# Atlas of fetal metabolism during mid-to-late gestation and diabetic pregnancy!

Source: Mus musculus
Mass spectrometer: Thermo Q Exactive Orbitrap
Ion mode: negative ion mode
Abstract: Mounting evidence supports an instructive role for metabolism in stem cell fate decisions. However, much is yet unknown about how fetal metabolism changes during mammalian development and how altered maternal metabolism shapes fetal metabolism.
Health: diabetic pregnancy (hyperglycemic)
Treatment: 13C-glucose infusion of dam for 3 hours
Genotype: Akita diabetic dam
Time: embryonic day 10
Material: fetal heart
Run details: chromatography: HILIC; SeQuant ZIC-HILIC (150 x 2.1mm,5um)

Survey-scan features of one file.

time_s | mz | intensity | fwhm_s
113 | 173.1177 | 2.0e6 | 13
113 | 142.0991 | 1.8e6 | 8
113 | 224.1290 | 1.6e6 | 22
113 | 232.0688 | 1.4e6 | 8
113 | 415.1404 | 1.3e6 | 27
113 | 465.1450 | 1.2e6 | 14
113 | 344.2445 | 1.1e6 | 16
113 | 285.2074 | 1.0e6 | 11
113 | 253.0722 | 9.8e5 | 11
113 | 168.1023 | 8.4e5 | 14
113 | 145.1225 | 8.0e5 | 11
113 | 255.1358 | 7.0e5 | 11
113 | 213.1129 | 6.8e5 | 13
113 | 371.2556 | 4.8e5 | 14
116 | 352.1535 | 3.6e7 | 11
116 | 226.1448 | 1.8e7 | 8
116 | 288.1821 | 1.6e7 | 11
116 | 190.1444 | 1.6e7 | 11
116 | 129.0912 | 1.5e7 | 11
116 | 240.1243 | 1.2e7 | 8
116 | 357.2399 | 1.2e7 | 8
116 | 171.1021 | 2.7e6 | 16
116 | 157.0862 | 2.3e6 | 11
116 | 127.0755 | 2.0e6 | 11
116 | 182.1545 | 1.5e6 | 11
116 | 601.3281 | 1.4e6 | 8
116 | 163.0160 | 1.4e6 | 11
116 | 213.1605 | 1.4e6 | 11
116 | 164.9774 | 1.3e6 | 14
116 | 243.1343 | 1.2e6 | 8
116 | 145.0861 | 1.2e6 | 8
116 | 360.2394 | 1.2e6 | 11
116 | 172.1337 | 1.0e6 | 8
116 | 165.0186 | 9.5e5 | 11
116 | 264.1012 | 8.5e5 | 8
116 | 187.0971 | 8.0e5 | 28
116 | 434.2331 | 7.9e5 | 11
116 | 228.1606 | 7.4e5 | 16
116 | 154.0865 | 7.3e5 | 58
116 | 311.0777 | 7.0e5 | 13
116 | 201.1129 | 5.5e5 | 13
116 | 194.9882 | 5.1e5 | 8
119 | 199.1449 | 7.4e7 | 11
119 | 115.0755 | 3.7e7 | 11
119 | 275.0693 | 7.5e6 | 9
119 | 129.0548 | 7.2e6 | 11
119 | 158.1179 | 6.5e6 | 9
119 | 273.1284 | 6.3e6 | 9
119 | 242.1399 | 6.3e6 | 11
119 | 214.1446 | 5.5e6 | 11
119 | 181.1341 | 4.5e6 | 9
119 | 200.1289 | 4.3e6 | 11
119 | 254.1166 | 3.2e6 | 11
119 | 159.1019 | 3.0e6 | 11
119 | 615.3074 | 2.8e6 | 8
119 | 207.0118 | 2.7e6 | 11
119 | 338.1380 | 2.5e6 | 11
119 | 299.1139 | 2.2e6 | 14
119 | 258.1352 | 1.9e6 | 9
119 | 228.1241 | 1.3e6 | 11
119 | 257.1760 | 1.1e6 | 17
119 | 685.4358 | 1.1e6 | 11
119 | 212.1290 | 1.0e6 | 11
119 | 113.0598 | 9.9e5 | 11
119 | 243.1604 | 8.4e5 | 14
119 | 283.1188 | 7.0e5 | 11
119 | 185.0814 | 6.1e5 | 19
119 | 254.1400 | 5.1e5 | 11
119 | 306.0769 | 4.5e5 | 9
119 | 203.0921 | 4.1e5 | 14
121 | 135.0442 | 2.7e7 | 25
121 | 185.1290 | 9.3e5 | 20
121 | 199.0066 | 6.6e5 | 17
124 | 216.1239 | 1.1e6 | 56
124 | 103.0390 | 8.4e5 | 26
124 | 169.0976 | 4.5e5 | 223
127 | 171.0114 | 4.4e5 | 26
130 | 149.0001 | 1.1e7 | 20
130 | 101.0597 | 3.0e6 | 20
130 | 179.0109 | 1.6e6 | 20
130 | 665.3022 | 1.2e6 | 20
130 | 91.0209 | 8.2e5 | 23
130 | 103.0754 | 4.1e5 | 20
133 | 115.0389 | 6.0e5 | 38
136 | 672.4042 | 8.7e5 | 29
141 | 121.0633 | 3.5e6 | 9
141 | 206.1394 | 5.9e5 | 47
144 | 121.0434 | 5.2e6 | 30
144 | 121.0148 | 4.8e6 | 27
144 | 120.9922 | 4.1e6 | 15
144 | 121.0223 | 9.3e5 | 42
147 | 121.0284 | 5.3e8 | 39
147 | 122.0318 | 4.1e7 | 36
147 | 77.0383 | 1.3e6 | 39
147 | 200.0924 | 4.5e5 | 53
150 | 121.0417 | 4.1e6 | 18
150 | 121.0330 | 3.7e6 | 36
150 | 121.0375 | 1.6e6 | 45
150 | 99.0441 | 5.6e5 | 42
154 | 121.0634 | 3.9e6 | 42
154 | 121.0089 | 1.2e6 | 21
154 | 154.9977 | 6.1e5 | 18
156 | 121.0136 | 5.6e6 | 33
156 | 121.0645 | 3.8e6 | 24
156 | 120.9940 | 3.1e6 | 27
156 | 87.0440 | 1.5e6 | 12
156 | 121.0194 | 1.5e6 | 21
162 | 186.1130 | 4.5e7 | 60
162 | 120.9931 | 4.0e6 | 12
162 | 121.0107 | 1.7e6 | 30
162 | 130.9302 | 1.1e6 | 61
162 | 114.9353 | 6.4e5 | 58
162 | 174.1129 | 6.1e5 | 40
162 | 132.9283 | 5.1e5 | 49
165 | 117.0547 | 1.4e6 | 46
165 | 121.0618 | 7.9e5 | 18
165 | 242.9829 | 6.6e5 | 46
165 | 208.0951 | 5.8e5 | 59
165 | 194.0124 | 5.0e5 | 33
165 | 186.0854 | 4.4e5 | 45
168 | 121.0471 | 1.2e6 | 30
171 | 121.0390 | 7.5e5 | 45
175 | 87.0440 | 2.3e6 | 18
175 | 121.0491 | 4.3e5 | 21
178 | 85.0284 | 7.2e5 | 40
178 | 137.0347 | 4.0e5 | 46
181 | 172.0972 | 1.7e6 | 96
187 | 133.9908 | 2.8e6 | 25
187 | 217.0036 | 1.5e6 | 46
190 | 136.9983 | 8.1e5 | 19
190 | 138.0187 | 4.0e5 | 37
199 | 111.0190 | 7.6e5 | 40
208 | 121.0285 | 3.5e7 | 16
215 | 218.1033 | 7.9e6 | 53
215 | 87.0077 | 1.3e6 | 37
218 | 134.0463 | 8.9e5 | 44
218 | 73.0283 | 6.5e5 | 38
221 | 194.0488 | 4.3e5 | 34
227 | 103.0390 | 7.5e6 | 13
227 | 110.9747 | 7.2e5 | 25
230 | 130.0500 | 5.0e5 | 48
233 | 166.0173 | 2.2e6 | 39
237 | 89.0233 | 5.7e5 | 29
237 | 185.0130 | 5.1e5 | 48
240 | 104.0424 | 5.1e5 | 39
246 | 164.0710 | 4.2e6 | 29
246 | 181.0501 | 8.1e5 | 35
246 | 196.0281 | 5.7e5 | 39
249 | 92.0334 | 7.1e6 | 10
249 | 178.0174 | 2.8e6 | 35
249 | 89.0009 | 5.2e5 | 10
253 | 90.0267 | 7.5e6 | 19
253 | 135.0654 | 3.2e6 | 35
253 | 89.0452 | 9.8e5 | 13
253 | 183.0422 | 7.0e5 | 45
256 | 89.0006 | 1.0e6 | 16
256 | 89.0328 | 8.8e5 | 16
256 | 89.0153 | 5.4e5 | 16
259 | 92.0334 | 1.4e7 | 32
259 | 89.0151 | 7.3e5 | 9
259 | 89.0262 | 6.3e5 | 22
259 | 160.0608 | 5.8e5 | 45
259 | 89.0344 | 4.1e5 | 38
262 | 89.0233 | 1.0e8 | 29
266 | 90.0267 | 8.3e6 | 25
266 | 187.0415 | 3.0e6 | 35
266 | 89.0141 | 9.3e5 | 29
266 | 186.0451 | 7.2e5 | 35
266 | 190.0515 | 6.8e5 | 35
266 | 202.1081 | 5.4e5 | 58
266 | 221.0122 | 5.3e5 | 16
269 | 360.0720 | 1.1e6 | 38
269 | 89.0132 | 4.9e5 | 41
272 | 94.9795 | 2.7e6 | 257
272 | 89.0018 | 4.6e5 | 19
275 | 152.0015 | 2.5e6 | 16
279 | 89.0233 | 6.2e7 | 13
279 | 130.0864 | 8.1e6 | 38
279 | 237.0916 | 4.9e5 | 32
282 | 128.0344 | 1.8e6 | 38
285 | 217.0828 | 6.7e5 | 32
291 | 146.9652 | 1.9e6 | 25
291 | 152.0094 | 7.8e5 | 25
291 | 178.0716 | 7.3e5 | 35
291 | 273.0768 | 4.0e5 | 28
294 | 116.0707 | 5.9e5 | 32
294 | 111.0190 | 4.2e5 | 28
297 | 155.0091 | 1.1e6 | 34
297 | 188.0924 | 5.9e5 | 35
300 | 148.0430 | 1.4e6 | 25
304 | 144.0294 | 5.6e5 | 25
307 | 139.0141 | 7.6e5 | 28
310 | 146.0451 | 2.7e6 | 25
310 | 203.0823 | 1.3e6 | 28
319 | 124.9905 | 5.6e5 | 22
326 | 199.0066 | 5.2e5 | 19
326 | 410.1260 | 4.8e5 | 38
326 | 199.0669 | 4.7e5 | 22
329 | 199.0372 | 6.4e7 | 31
329 | 399.0830 | 2.8e7 | 25
329 | 407.0688 | 8.5e5 | 25
329 | 621.1105 | 6.4e5 | 22
332 | 421.0652 | 8.8e5 | 31
332 | 221.0195 | 5.9e5 | 44
332 | 199.0296 | 4.3e5 | 31
332 | 198.9638 | 4.0e5 | 25
335 | 391.0653 | 2.0e6 | 19
338 | 191.0193 | 4.7e6 | 31
338 | 129.0184 | 1.9e6 | 32
338 | 303.0118 | 4.2e5 | 38
342 | 116.0708 | 5.5e6 | 25
345 | 171.0657 | 4.0e5 | 35
348 | 187.0971 | 1.4e6 | 28
348 | 373.0033 | 1.2e6 | 25
351 | 124.0064 | 1.2e6 | 28
351 | 376.1188 | 6.2e5 | 28
351 | 122.9748 | 4.1e5 | 63
360 | 114.0551 | 7.0e6 | 25
360 | 149.0447 | 4.4e5 | 32
360 | 179.0345 | 4.1e5 | 32
363 | 105.0183 | 4.5e5 | 26
367 | 180.0662 | 3.4e6 | 26
367 | 172.9574 | 5.5e5 | 42
373 | 170.9963 | 5.0e5 | 32
380 | 222.0983 | 2.5e6 | 26
380 | 101.0234 | 1.6e6 | 26
380 | 547.2084 | 7.0e5 | 33
380 | 273.1009 | 4.0e5 | 33
383 | 173.0926 | 6.2e5 | 23
386 | 116.0344 | 9.2e5 | 23
389 | 287.0526 | 8.9e5 | 23
393 | 135.0290 | 1.4e7 | 23
393 | 133.0134 | 3.4e6 | 36
393 | 163.0242 | 2.3e6 | 29
393 | 103.0026 | 8.9e5 | 36
396 | 197.0217 | 1.9e6 | 23
396 | 173.0814 | 8.7e5 | 23
399 | 80.9157 | 5.6e5 | 10
399 | 78.9177 | 5.1e5 | 10
399 | 279.0533 | 4.5e5 | 16
399 | 316.0040 | 4.1e5 | 16
402 | 96.9687 | 4.7e6 | 10
402 | 98.9658 | 1.8e6 | 10
402 | 181.0713 | 9.2e5 | 26
406 | 260.9983 | 1.3e6 | 16
406 | 254.8823 | 8.1e5 | 19
406 | 252.8843 | 7.5e5 | 19
406 | 216.9538 | 4.4e5 | 16
406 | 214.9558 | 4.2e5 | 16
409 | 135.0290 | 2.0e7 | 19
409 | 80.9157 | 1.1e6 | 29
409 | 78.9177 | 9.9e5 | 29
409 | 288.9933 | 5.5e5 | 25
409 | 272.0547 | 5.1e5 | 26
409 | 167.0204 | 4.7e5 | 29
412 | 217.0482 | 8.6e6 | 16
412 | 129.0184 | 1.5e6 | 22
412 | 165.0398 | 1.0e6 | 19
412 | 285.0459 | 8.9e5 | 16
412 | 312.9088 | 7.2e5 | 16
412 | 239.0037 | 5.8e5 | 13
412 | 223.0683 | 5.5e5 | 16
412 | 138.8745 | 4.1e5 | 19
415 | 96.9687 | 2.2e7 | 22
415 | 118.0500 | 8.0e6 | 16
415 | 208.9344 | 5.6e6 | 16
415 | 245.0435 | 4.7e6 | 19
415 | 157.0360 | 2.5e6 | 13
415 | 210.9314 | 2.1e6 | 16
415 | 280.1041 | 1.9e6 | 16
415 | 246.0573 | 1.4e6 | 29
415 | 330.9192 | 9.5e5 | 16
415 | 286.9124 | 9.0e5 | 16
415 | 92.9269 | 8.6e5 | 22
415 | 191.0193 | 8.5e5 | 25
415 | 94.9240 | 6.7e5 | 22
415 | 250.0934 | 5.4e5 | 19
415 | 209.9339 | 5.2e5 | 16
415 | 288.9094 | 4.2e5 | 16
418 | 275.0545 | 1.5e6 | 22
418 | 308.0992 | 5.1e5 | 16
422 | 258.9826 | 2.8e6 | 19
422 | 133.0512 | 4.6e5 | 29
425 | 115.0027 | 1.0e6 | 38
428 | 195.0506 | 2.8e6 | 26
428 | 292.0727 | 1.5e6 | 19
431 | 381.0725 | 1.2e6 | 22
431 | 242.0800 | 5.7e5 | 19
434 | 215.0327 | 3.5e7 | 29
434 | 221.0528 | 4.5e6 | 29
434 | 318.0962 | 2.4e6 | 22
434 | 218.0426 | 1.6e6 | 29
434 | 223.0498 | 1.5e6 | 29
434 | 171.0058 | 1.3e6 | 19
434 | 190.0320 | 9.7e5 | 22
434 | 219.0365 | 8.2e5 | 29
434 | 155.0090 | 6.4e5 | 22
434 | 220.0397 | 5.6e5 | 29
434 | 181.9655 | 4.0e5 | 13
438 | 124.0063 | 2.9e7 | 10
438 | 130.0500 | 4.6e5 | 22
438 | 381.1106 | 4.4e5 | 16
438 | 205.0350 | 3.9e5 | 22
441 | 130.0612 | 1.5e6 | 19
441 | 367.1053 | 1.2e6 | 22
441 | 113.0234 | 5.5e5 | 32
441 | 119.0340 | 4.1e5 | 35
444 | 124.0216 | 6.4e5 | 25
447 | 304.0711 | 5.0e6 | 22
447 | 88.0393 | 4.3e6 | 22
447 | 123.9902 | 1.4e6 | 13
447 | 124.0434 | 1.3e6 | 13
447 | 124.0204 | 1.3e6 | 16
447 | 179.0555 | 1.0e6 | 29
447 | 79.9558 | 9.4e5 | 13
447 | 310.0913 | 6.1e5 | 22
447 | 101.0233 | 5.6e5 | 38
447 | 124.0003 | 4.2e5 | 25
450 | 124.0064 | 1.5e8 | 26
450 | 249.0222 | 1.2e7 | 22
450 | 125.0097 | 3.1e6 | 26
450 | 499.0518 | 1.4e6 | 26
450 | 125.0058 | 9.8e5 | 26
450 | 624.0666 | 7.5e5 | 26
450 | 749.0816 | 4.8e5 | 26
450 | 125.0034 | 4.3e5 | 26
450 | 874.0965 | 4.1e5 | 22
453 | 123.9693 | 1.5e6 | 16
453 | 124.0421 | 1.0e6 | 19
453 | 124.0125 | 4.0e5 | 22
457 | 145.0610 | 1.6e7 | 26
457 | 346.0561 | 2.9e6 | 23
457 | 108.0114 | 1.5e6 | 22
457 | 325.1255 | 4.6e5 | 22
457 | 123.9876 | 4.2e5 | 16
457 | 127.0504 | 4.0e5 | 26
460 | 165.0186 | 1.3e7 | 22
460 | 662.1026 | 2.1e6 | 19
460 | 270.0769 | 5.8e5 | 23
460 | 471.0707 | 4.9e5 | 23
463 | 131.0453 | 3.3e6 | 26
463 | 123.9699 | 6.4e5 | 16
466 | 466.1238 | 1.0e6 | 19
466 | 271.0044 | 9.4e5 | 41
466 | 341.1092 | 7.9e5 | 23
470 | 218.0668 | 9.4e5 | 19
470 | 297.9729 | 6.3e5 | 23
473 | 146.0450 | 5.6e6 | 10
473 | 94.9796 | 2.4e6 | 232
473 | 154.0614 | 1.4e6 | 48
473 | 131.0000 | 4.4e5 | 13
473 | 411.0753 | 4.0e5 | 19
476 | 263.0095 | 1.3e6 | 19
479 | 286.0607 | 1.3e7 | 18
479 | 292.0808 | 1.6e6 | 18
479 | 188.0560 | 1.5e6 | 18
479 | 231.0622 | 1.0e6 | 15
479 | 166.0173 | 7.6e5 | 18
479 | 289.0708 | 6.3e5 | 18
479 | 145.0499 | 4.1e5 | 22
482 | 104.0343 | 1.9e6 | 15
482 | 214.0484 | 1.8e6 | 19
482 | 261.0732 | 1.0e6 | 19
482 | 161.0448 | 8.1e5 | 47
485 | 200.0561 | 4.0e5 | 19
485 | 145.9979 | 3.9e5 | 15
488 | 146.0450 | 5.7e7 | 22
488 | 244.0593 | 1.0e7 | 22
488 | 182.0583 | 2.2e6 | 22
488 | 128.0344 | 2.2e6 | 22
488 | 102.0550 | 1.2e6 | 22
488 | 110.9842 | 1.1e6 | 19
488 | 329.1123 | 1.1e6 | 19
488 | 78.9579 | 6.0e5 | 22
488 | 122.9843 | 4.6e5 | 22
494 | 96.9686 | 6.7e6 | 22
498 | 174.0402 | 2.2e7 | 19
498 | 160.0608 | 1.1e6 | 19
498 | 88.0393 | 4.7e5 | 23
498 | 130.0501 | 3.9e5 | 22
501 | 132.0293 | 3.2e7 | 23
501 | 115.0027 | 5.6e5 | 29
504 | 287.0502 | 6.2e5 | 13
504 | 131.0341 | 5.1e5 | 22
511 | 171.0058 | 1.1e6 | 19
511 | 80.9736 | 9.9e5 | 19
514 | 191.0193 | 7.7e6 | 29
514 | 147.0291 | 5.0e6 | 39
514 | 209.0301 | 3.4e6 | 25
514 | 129.0184 | 3.2e6 | 32
517 | 401.0577 | 9.3e5 | 22
517 | 419.0685 | 7.2e5 | 19
517 | 383.0473 | 5.1e5 | 22
517 | 87.0077 | 4.5e5 | 32
520 | 323.0289 | 6.7e5 | 19
523 | 210.0284 | 5.0e6 | 16
523 | 606.0749 | 4.6e6 | 20
523 | 361.0183 | 1.3e6 | 16
523 | 379.0288 | 9.9e5 | 13
523 | 175.0243 | 6.8e5 | 23
